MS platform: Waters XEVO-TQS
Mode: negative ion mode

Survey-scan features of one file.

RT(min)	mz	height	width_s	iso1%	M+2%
0.24	191.123	6.5e7	6	-	-
0.24	191.251	5.9e7	6	-	-
0.27	190.995	7.3e7	6	-	-
0.27	191.059	7.3e7	6	-	-
0.27	78.862	7.1e7	6	-	-
0.27	78.734	7.1e7	6	-	-
0.27	132.657	6.6e7	6	-	-
0.27	78.926	6.6e7	6	-	-
0.27	190.803	6.5e7	6	-	-
0.27	190.931	6.5e7	6	-	-
0.27	79.055	6.4e7	6	-	-
0.27	78.798	6.3e7	6	-	-
0.27	78.670	6.2e7	8	-	-
0.27	190.867	6.2e7	6	-	-
0.27	78.990	6.0e7	6	-	-
0.27	79.119	5.9e7	8	-	-
0.27	191.187	5.7e7	6	-	-
0.27	190.739	5.5e7	8	-	-
0.27	190.675	5.4e7	6	-	-
0.27	79.183	5.3e7	8	-	-
0.27	191.315	5.0e7	6	-	-
0.27	78.606	4.9e7	6	-	-
0.27	79.247	4.8e7	6	-	-
0.27	190.611	4.5e7	6	-	-
0.27	191.379	4.4e7	6	-	-
0.27	78.542	3.7e7	8	-	-
0.27	79.311	3.5e7	6	-	-
0.27	190.547	3.4e7	6	-	-
0.51	267.131	4.1e7	8	-	-
0.51	266.747	3.7e7	8	-	-
0.51	267.003	3.5e7	8	-	-
0.51	266.939	3.5e7	8	-	-
0.51	267.195	3.5e7	8	-	-
0.51	267.067	3.3e7	8	-	-
0.51	267.259	3.3e7	8	-	-
4.66	514.211	1.3e8	8	-	-
4.66	514.019	1.3e8	10	-	-
4.66	514.147	1.2e8	8	-	-
4.66	513.891	1.2e8	8	-	-
4.66	514.467	1.2e8	8	-	-
